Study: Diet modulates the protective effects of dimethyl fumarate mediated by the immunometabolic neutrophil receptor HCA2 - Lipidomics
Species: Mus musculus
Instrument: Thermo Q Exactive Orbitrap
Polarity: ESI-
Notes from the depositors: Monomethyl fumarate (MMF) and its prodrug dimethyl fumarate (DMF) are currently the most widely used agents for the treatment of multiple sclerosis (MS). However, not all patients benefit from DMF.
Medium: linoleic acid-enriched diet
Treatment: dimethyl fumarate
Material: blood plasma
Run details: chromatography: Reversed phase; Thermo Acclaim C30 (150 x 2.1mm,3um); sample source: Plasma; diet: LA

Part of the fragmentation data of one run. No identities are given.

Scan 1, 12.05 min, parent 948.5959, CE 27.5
      m/z    I(rel)
   77.027        11
   91.976        54
  112.987       100
  265.251        12
  406.823        11
  421.146        11

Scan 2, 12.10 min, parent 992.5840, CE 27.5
      m/z    I(rel)
   91.976        10
  112.987       100

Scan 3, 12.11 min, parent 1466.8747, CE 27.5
      m/z    I(rel)
  306.084       100
  308.212        25
  362.712        26
  372.296        30
  817.911        30
 1159.805        39
 1466.863        93

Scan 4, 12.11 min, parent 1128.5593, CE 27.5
      m/z    I(rel)
   91.977        27
  102.029         6
  112.987       100
  120.848         5
  146.091         7
  180.974        10
  182.043         6
  188.199         7
  190.838         7
  675.398         7
  697.162         7

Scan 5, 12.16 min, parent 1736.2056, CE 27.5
      m/z    I(rel)
  141.031        54
  159.329        60
  183.860        54
  184.781        60
  235.336        74
  413.710        73
  441.633        89
  450.382        83
  505.687        84
  506.370        90
  528.337        87
  548.673        86
 1127.162       100
 1429.651        98

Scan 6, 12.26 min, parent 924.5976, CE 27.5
      m/z    I(rel)
   91.972         5
   91.977        10
  112.987       100
  305.249         5

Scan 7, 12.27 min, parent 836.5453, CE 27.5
      m/z    I(rel)
   75.024         6
   91.975        32
  112.940         6
  134.121         6
  159.008         6
  281.249        30
  283.264        39
  305.249       100
  476.437         9
  480.309        11
  624.586         8

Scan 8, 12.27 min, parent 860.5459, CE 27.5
      m/z    I(rel)
   84.947        19
   91.975        41
  109.896        19
  255.913        21
  283.264        62
  329.249       100
  511.689        27
  511.768        24

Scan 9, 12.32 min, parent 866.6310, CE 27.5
      m/z    I(rel)
   91.976        35
  175.878         8
  259.245        13
  262.078        10
  269.312         8
  303.233       100
  357.281        25
  414.177         9
  520.374        12
  650.441         8
  663.520         8
  806.608        11

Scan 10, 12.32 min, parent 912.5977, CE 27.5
      m/z    I(rel)
   91.972        10
   91.978        17
  101.983         6
  112.987       100
  194.910         7
  327.234        20
  401.131         6
  516.517         8
  776.563        18
  886.481         8

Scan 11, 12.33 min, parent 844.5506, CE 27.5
      m/z    I(rel)
  279.233       100
  283.267         4
  293.249        13
  297.280        32
  522.356         5
  784.589         6

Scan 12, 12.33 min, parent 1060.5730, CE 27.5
      m/z    I(rel)
   91.978        11
  112.987       100
  225.754         6
  238.802         6
  282.888         6
  719.909         8
  872.217         6

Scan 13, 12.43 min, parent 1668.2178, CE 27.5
      m/z    I(rel)
  283.264        31
  284.269         7
  305.249       100
  306.252        24
  508.339         7
  796.586        23
  797.589        18

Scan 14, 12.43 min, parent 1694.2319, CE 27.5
      m/z    I(rel)
  197.705        10
  236.941        11
  283.265        61
  305.249       100
  331.265        79
  342.729        13
  378.870        15
  796.589        24
  822.605        24
  916.014        17
 1105.507        19
 1539.199        17
 1675.831        18

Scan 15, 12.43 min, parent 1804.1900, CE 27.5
      m/z    I(rel)
  125.744        33
  306.810        56
  315.597        60
  322.883        74
  331.402        72
  339.770        66
  493.436        79
  730.755        78
 1314.696       100
 1407.769        98
 1600.397        94

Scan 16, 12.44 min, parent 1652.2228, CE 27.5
      m/z    I(rel)
  122.406        18
  132.162        20
  136.623        20
  152.429        21
  259.207        27
  270.629        25
  280.918        28
  283.266        57
  303.232        76
  305.249       100
  521.096        36
  541.370        33
  796.589        43
 1118.289        40

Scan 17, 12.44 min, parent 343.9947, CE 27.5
      m/z    I(rel)
   91.975       100
  103.922        25
  245.994        35
  256.016        48
  300.005        58
  343.996        47

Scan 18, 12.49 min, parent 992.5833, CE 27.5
      m/z    I(rel)
   91.972         7
   91.978        12
  112.987       100
  610.862         4

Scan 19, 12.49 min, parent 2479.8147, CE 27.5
      m/z    I(rel)
  213.783         9
  242.280         8
  283.265        32
  305.249       100
  306.250        15
  439.227        14
  508.344        12
  625.412        14
  774.385        15
  796.588        52
  953.410        11
 2434.837        16

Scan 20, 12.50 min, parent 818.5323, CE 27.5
      m/z    I(rel)
   91.976        24
  104.051         6
  259.244        11
  303.233       100
  400.008         6
  400.357         7
  464.316        15

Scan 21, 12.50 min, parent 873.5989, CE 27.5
      m/z    I(rel)
   61.962         6
   61.988       100
   91.975        29
  305.249        11
  334.775         8
  459.396         8
  753.756         8
  785.827        10

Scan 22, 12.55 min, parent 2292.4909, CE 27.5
      m/z    I(rel)
  158.046         7
  262.091         5
  306.083        63
  374.374         5
  385.808         4
  646.614         7
  970.722         7
 1173.794        21
 1480.894       100
 1481.898        57
 1844.374         7
 1905.209         6
 1968.992         6

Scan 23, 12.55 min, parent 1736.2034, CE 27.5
      m/z    I(rel)
  120.832        15
  121.165        17
  141.059        19
  161.555        21
  187.385        22
  193.053        21
  253.026        25
  283.263        41
  293.508        27
  305.251       100
  387.046        29
 1247.839        38

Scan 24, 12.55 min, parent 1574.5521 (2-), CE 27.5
      m/z    I(rel)
  283.265        28
  305.249       100
  306.083        43
  306.252        12
  335.841         6
  796.587        61
  797.588        17
  801.034         8
  852.805         7
 1173.797        16
 1480.890        92
 1481.891        54
 1599.011         8
 2848.504        10

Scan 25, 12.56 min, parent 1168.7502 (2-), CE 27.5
      m/z    I(rel)
  167.110        18
  172.374        20
  184.951        21
  305.248       100
  306.252        39
  332.553        28
  796.583        50
 1480.889        80
 1481.909        56

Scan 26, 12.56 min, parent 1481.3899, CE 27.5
      m/z    I(rel)
  113.026         9
  116.037         9
  143.036         7
  154.052         8
  158.047        21
  161.047         5
  218.068         8
  262.093         9
  306.083       100
  307.086         7
  646.615         8
  970.720        10
 1173.801        17
 1174.804        11

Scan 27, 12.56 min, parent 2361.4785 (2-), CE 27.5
      m/z    I(rel)
  328.064         8
  460.478         7
  506.838        16
  575.717         8
  720.122         9
 1173.807        22
 1480.891       100
 1481.888        44
 1620.457        12
 1799.979        12
 2039.965        12

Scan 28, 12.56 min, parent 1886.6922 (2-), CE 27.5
      m/z    I(rel)
  306.083        33
  442.427         7
  499.557         8
  511.110         8
  540.641         7
  895.666         8
 1173.801        11
 1480.892       100
 1481.889        77
 1482.895        25
 2196.297         9

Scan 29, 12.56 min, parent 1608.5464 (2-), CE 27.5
      m/z    I(rel)
  306.084        50
  506.865        27
  610.035        19
  614.346        17
  620.420        20
  636.681        19
 1138.001        22
 1243.990        22
 1430.254        23
 1480.884        88
 1481.876       100
 1482.895        26

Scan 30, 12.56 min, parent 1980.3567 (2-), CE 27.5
      m/z    I(rel)
  292.038        18
  305.248        93
  306.084        32
  522.965        19
  796.589        65
  847.769        21
  983.698        25
 1393.158        24
 1479.012        26
 1480.871        98
 1481.886       100
 1482.890        24
 2174.784        25
 2882.278        30

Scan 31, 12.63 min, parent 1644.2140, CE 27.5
      m/z    I(rel)
  255.234        24
  281.248        25
  283.265        48
  305.249       100
  306.252        22
  309.281        58
  320.445        18
  679.217        22
  769.626        26
  770.634        22
  771.625        36
  772.596        22
  796.584        24
 1122.203        21

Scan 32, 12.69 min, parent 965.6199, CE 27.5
      m/z    I(rel)
   73.904         9
   91.975       100
  112.987        90
  118.939        10
  195.200        11
  279.929        12
  437.192        13
  483.917        11
  769.621        29

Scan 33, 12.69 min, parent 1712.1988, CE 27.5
      m/z    I(rel)
  126.154        39
  152.757        54
  167.574        59
  168.599        49
  230.778        58
  309.728        77
  402.889        82
  928.935        86
  956.572        86
 1537.101       100

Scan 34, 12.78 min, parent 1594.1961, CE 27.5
      m/z    I(rel)
  168.044         9
  255.233        71
  281.249       100
  283.265        80
  304.924         6
  393.928         6
  459.270         7
  508.345         8
  618.762         8
  743.607        12
  744.614        14
  745.618        13
  746.573        34
  772.583        32

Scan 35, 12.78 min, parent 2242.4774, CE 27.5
      m/z    I(rel)
  158.047         5
  161.660         5
  306.083        46
  312.432         4
  458.800         6
  605.551         5
  728.889         5
 1147.786        17
 1148.797         7
 1454.877       100
 1455.887        46

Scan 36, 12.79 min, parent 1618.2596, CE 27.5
      m/z    I(rel)
  154.013         5
  168.044        13
  224.046         5
  275.715         5
  281.249        26
  368.344         6
  449.548         5
  769.626       100
  770.627        80
  805.698         8

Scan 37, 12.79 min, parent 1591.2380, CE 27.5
      m/z    I(rel)
  168.044         8
  281.249        11
  471.306         5
  743.608       100

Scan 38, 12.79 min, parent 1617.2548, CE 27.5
      m/z    I(rel)
  168.044         7
  281.249        11
  769.624       100
  862.135         4
 1416.023         5

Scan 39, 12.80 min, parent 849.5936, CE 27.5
      m/z    I(rel)
   61.988       100
   91.973        13
  281.249        22
  282.252         8
  283.258         5
  284.268         5
  809.525         5

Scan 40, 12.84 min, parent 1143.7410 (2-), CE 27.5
      m/z    I(rel)
  172.189        46
  276.817        60
  281.248        85
  359.600        62
  431.074        72
  447.494        65
  480.486        92
  493.562        64
  647.091        78
  690.300       100
  717.341        77

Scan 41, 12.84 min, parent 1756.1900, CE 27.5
      m/z    I(rel)
  153.767        51
  174.505        56
  193.493        67
  197.507        54
  324.422        71
  574.110        87
 1020.843        93
 1200.288        91
 1491.533       100

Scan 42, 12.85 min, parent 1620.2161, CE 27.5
      m/z    I(rel)
  281.249       100
  282.252        22
  283.264        32
  284.268         8
  508.341         6
  772.587        25
  773.590        21

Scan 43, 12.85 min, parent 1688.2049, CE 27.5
      m/z    I(rel)
  143.487         5
  281.249       100
  282.252        19
  283.264        29
  284.270        11
  548.071        11
  772.583        28
  773.591        21
  959.274        13
 1425.013        14

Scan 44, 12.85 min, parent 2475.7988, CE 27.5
      m/z    I(rel)
  185.809         8
  281.249       100
  282.251        10
  283.264        35
  344.986        11
  508.340        11
  772.588        47
 1834.532        14

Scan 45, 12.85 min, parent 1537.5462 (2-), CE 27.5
      m/z    I(rel)
  281.249       100
  282.253        13
  283.264        36
  306.084        32
  508.339         8
  772.587        79
  773.590        16
  944.719         9
 1147.785         9
 1247.113         7
 1454.874        92
 1455.884        59
 1456.886        15
 2596.120         9

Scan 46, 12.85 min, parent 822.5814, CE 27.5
      m/z    I(rel)
   91.974        22
   91.980         5
  281.249       100
  283.265        37
  508.342         5
  772.587         7

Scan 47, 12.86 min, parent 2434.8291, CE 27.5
      m/z    I(rel)
  281.221        10
  281.249       100
  282.252         8
  283.263        21
  305.250         8
  309.281        12
  772.584        32
  795.642        26
  796.645        35
  797.639        18
  798.605        14
  799.617         8
  886.776         8
 1619.909        10

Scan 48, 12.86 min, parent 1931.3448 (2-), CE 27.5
      m/z    I(rel)
  281.249        88
  282.251        16
  283.265        31
  306.084        26
  539.178         6
  742.112         7
  772.588        67
  773.591        30
 1107.690         7
 1147.809         8
 1148.783        11
 1454.873       100
 1455.871        66
 1456.893        22

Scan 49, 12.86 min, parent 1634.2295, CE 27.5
      m/z    I(rel)
  124.978         5
  143.386         5
  168.311         5
  193.410         6
  253.615         6
  281.249       100
  283.265        38
  283.290         6
  365.531         7
  397.612         6
  704.514         8
  753.746         9
  768.103         7
  772.585        45

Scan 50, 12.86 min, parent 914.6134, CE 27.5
      m/z    I(rel)
   91.977        45
  116.005        15
  127.002       100
  332.902        12
  457.073        15
  760.038        15
  779.813        15

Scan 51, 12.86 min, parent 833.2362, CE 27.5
      m/z    I(rel)
  281.249       100
  282.252        18
  283.265        34
  284.268         5
  508.341         4
  772.588         4

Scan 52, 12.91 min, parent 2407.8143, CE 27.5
      m/z    I(rel)
  281.249       100
  282.252         7
  283.264        32
  508.341         7
  772.587        49
  773.592        10

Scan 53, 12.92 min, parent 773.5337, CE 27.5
      m/z    I(rel)
  168.044         5
  281.249       100
  282.252        65
  283.264        31
  284.268        23

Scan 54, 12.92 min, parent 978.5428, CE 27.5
      m/z    I(rel)
   91.972        31
   91.978        33
  102.950        38
  146.940       100
  190.930        33
  193.232        17
  209.074        16
  430.885        17
  669.821        18
  913.888        16

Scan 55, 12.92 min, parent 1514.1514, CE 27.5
      m/z    I(rel)
  147.557        22
  154.085        24
  215.417        23
  279.233       100
  714.913        26
  781.523        29
 1333.263        30

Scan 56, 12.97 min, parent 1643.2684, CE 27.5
      m/z    I(rel)
  168.044         9
  281.249         9
  795.640       100

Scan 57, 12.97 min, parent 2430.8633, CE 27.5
      m/z    I(rel)
  168.044         6
  281.249        21
  283.265         9
  772.589         8
  795.640       100
  796.640        20

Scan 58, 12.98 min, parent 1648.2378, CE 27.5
      m/z    I(rel)
  147.956        12
  153.654        13
  207.005        16
  281.248       100
  282.252        31
  309.280        38
  452.748        20
  521.424        25
  528.246        19
  687.098        24
  772.588        22
  798.658        32
 1003.781        27
 1639.858        28

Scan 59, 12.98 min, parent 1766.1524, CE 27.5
      m/z    I(rel)
  146.940        56
  225.577        58
  267.202        70
  419.011        79
  447.611        79
  579.575        73
  604.817        82
  679.325        78
  729.546       100
  778.159        85
  789.120        88
  818.805        90

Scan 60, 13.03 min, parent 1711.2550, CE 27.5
      m/z    I(rel)
  124.826        16
  150.781        16
  276.282        22
  496.372        27
  574.711        34
  795.642       100
 1297.029        43
 1459.812        32

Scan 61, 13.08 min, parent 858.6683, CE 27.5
      m/z    I(rel)
   78.960         5
   91.976        12
  168.044        14
  224.070         6
  279.234        14
  281.249       100
  283.264        41
  306.251         7
  307.264        98
  309.280        50
  335.297         5
  508.337         4
  798.630        25

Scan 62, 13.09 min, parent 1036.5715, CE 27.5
      m/z    I(rel)
   91.976        64
  112.987       100
  114.018         4
  119.019         5
  180.974        10
  319.245         5
  575.274         5
  698.267         6
  802.381         5

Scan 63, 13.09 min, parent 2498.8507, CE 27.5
      m/z    I(rel)
  318.436        43
  358.285        44
  393.863        43
  439.758        42
  527.094        46
  532.219        46
  550.676        45
  795.645       100
  815.301        54
  861.965        55
 1234.471        66

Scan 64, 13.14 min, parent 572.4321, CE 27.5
      m/z    I(rel)
   70.913         3
   91.976         9
  233.154         7
  285.941         3
  373.774         4
  572.433       100

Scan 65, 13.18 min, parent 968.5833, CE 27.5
      m/z    I(rel)
   91.976        12
  112.987       100

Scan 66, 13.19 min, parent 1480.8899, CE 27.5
      m/z    I(rel)
  189.912        17
  264.854        15
  306.084       100
  596.162        15
  674.221        18
 1173.802        24
 1480.881        78

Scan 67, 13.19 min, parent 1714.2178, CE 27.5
      m/z    I(rel)
  248.392        79
  251.780        74
  259.765        73
  275.581        75
  393.842        90
  451.016        92
  690.067       100

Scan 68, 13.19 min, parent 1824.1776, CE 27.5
      m/z    I(rel)
  140.414        49
  150.219        43
  159.363        45
  169.303        57
  170.476        54
  179.587        58
  394.154        66
 1381.202       100
 1556.793        99

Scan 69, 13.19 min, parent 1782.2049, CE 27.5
      m/z    I(rel)
  130.309        37
  434.255        60
  908.355        72
 1773.989       100

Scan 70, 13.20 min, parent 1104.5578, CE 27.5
      m/z    I(rel)
   77.955         9
   91.976        35
   93.987        10
   95.899        11
  112.987       100
  130.071        10
  180.974        15
  189.195        12
  199.801        12
  238.907        11
  248.962        18
  865.199        14
  947.369        14
 1022.004        12

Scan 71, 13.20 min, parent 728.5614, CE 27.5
      m/z    I(rel)
   91.972         6
   91.978        11
  279.233       100
  466.329        10

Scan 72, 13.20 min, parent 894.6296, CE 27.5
      m/z    I(rel)
   91.972        39
   91.978       100
  112.987        72
  781.331        37

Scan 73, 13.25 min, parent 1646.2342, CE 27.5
      m/z    I(rel)
  278.518        11
  281.249       100
  282.254        21
  283.265        59
  290.902        10
  307.264       100
  308.269        18
  427.496        11
  772.586        22
  799.615        21

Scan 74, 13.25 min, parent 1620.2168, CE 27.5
      m/z    I(rel)
  208.657         7
  279.655        10
  281.249       100
  282.253        32
  283.265        37
  284.268        12
  390.548         9
  529.720        11
  772.583        18
  773.592        15
  983.757        11
 1054.344        11

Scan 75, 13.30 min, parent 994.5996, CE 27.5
      m/z    I(rel)
   91.975        16
  112.987       100

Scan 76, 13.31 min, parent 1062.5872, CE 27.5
      m/z    I(rel)
   91.972         8
   91.978        16
  104.141         4
  112.987       100
  180.974         8
  196.023         4
  271.905         5
  461.497         5
  550.294         5

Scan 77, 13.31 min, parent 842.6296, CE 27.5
      m/z    I(rel)
   88.008         6
   91.973        23
   91.979        12
  149.104         6
  174.209         7
  269.115         7
  305.249        62
  333.280       100
  396.987         8
  409.923         8
  466.331         9
  782.618         8

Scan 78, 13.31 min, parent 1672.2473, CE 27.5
      m/z    I(rel)
  119.971         9
  166.928        11
  283.264        33
  292.916        15
  307.264       100
  798.602        47
 1337.841        21

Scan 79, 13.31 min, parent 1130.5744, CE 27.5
      m/z    I(rel)
   91.973        28
   91.979        17
  112.987       100
  180.974        16

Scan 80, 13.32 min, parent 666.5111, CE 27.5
      m/z    I(rel)
   66.944        11
   78.960        17
   91.973        40
   91.979        29
  100.017        12
  152.997        50
  204.794        16
  241.218       100
  288.291        18
  377.211        35

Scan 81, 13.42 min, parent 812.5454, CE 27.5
      m/z    I(rel)
   91.972         6
   91.978         7
  218.277         4
  281.249       100
  283.265        37
  480.311         4
  744.558         6

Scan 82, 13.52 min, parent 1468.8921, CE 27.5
      m/z    I(rel)
  160.952        18
  306.083       100
  306.302        18
  415.826        20
  616.610        27
  675.559        23
 1212.591        26
 1435.222        23
 1468.880        96

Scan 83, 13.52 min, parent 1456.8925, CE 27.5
      m/z    I(rel)
  217.216        23
  220.887        21
  306.084        86
  434.945        24
  756.946        23
 1169.383        27
 1320.250        29
 1456.880       100

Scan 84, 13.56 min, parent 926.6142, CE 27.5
      m/z    I(rel)
   91.976        16
  112.987       100

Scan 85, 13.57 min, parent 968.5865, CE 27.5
      m/z    I(rel)
   91.973        21
   93.910         5
  104.118         5
  112.987       100
  541.429         7
  663.832         6

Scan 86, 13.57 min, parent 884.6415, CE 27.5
      m/z    I(rel)
   91.972        27
   91.978        39
  219.153        13
  240.123        14
  279.233       100
  307.265        38
  309.279        24
  337.314        37
  402.231        13
  657.326        16

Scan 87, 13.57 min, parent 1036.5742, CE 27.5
      m/z    I(rel)
   76.280         7
   77.776         6
   91.976        28
  112.987       100
  245.313         6

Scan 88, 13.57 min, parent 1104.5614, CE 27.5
      m/z    I(rel)
   91.972        24
   91.979        23
  112.987       100
  177.183         9
  180.975        13
  711.403        11
  950.875        11

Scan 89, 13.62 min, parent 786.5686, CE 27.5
      m/z    I(rel)
   91.973        14
   91.979        11
  281.249       100
  297.282         5
  508.124         5
  786.567         6

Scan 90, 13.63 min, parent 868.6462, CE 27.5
      m/z    I(rel)
   71.036        12
   91.973        44
  333.280        28
  351.436        16
  356.355        14
  359.295       100
  573.669        14
  659.825        16
  802.820        19

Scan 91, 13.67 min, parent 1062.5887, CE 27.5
      m/z    I(rel)
   87.952         4
   91.977        18
  112.987       100
  164.964         5
  180.974         7
  189.977         4
  262.056         4
  941.327         5
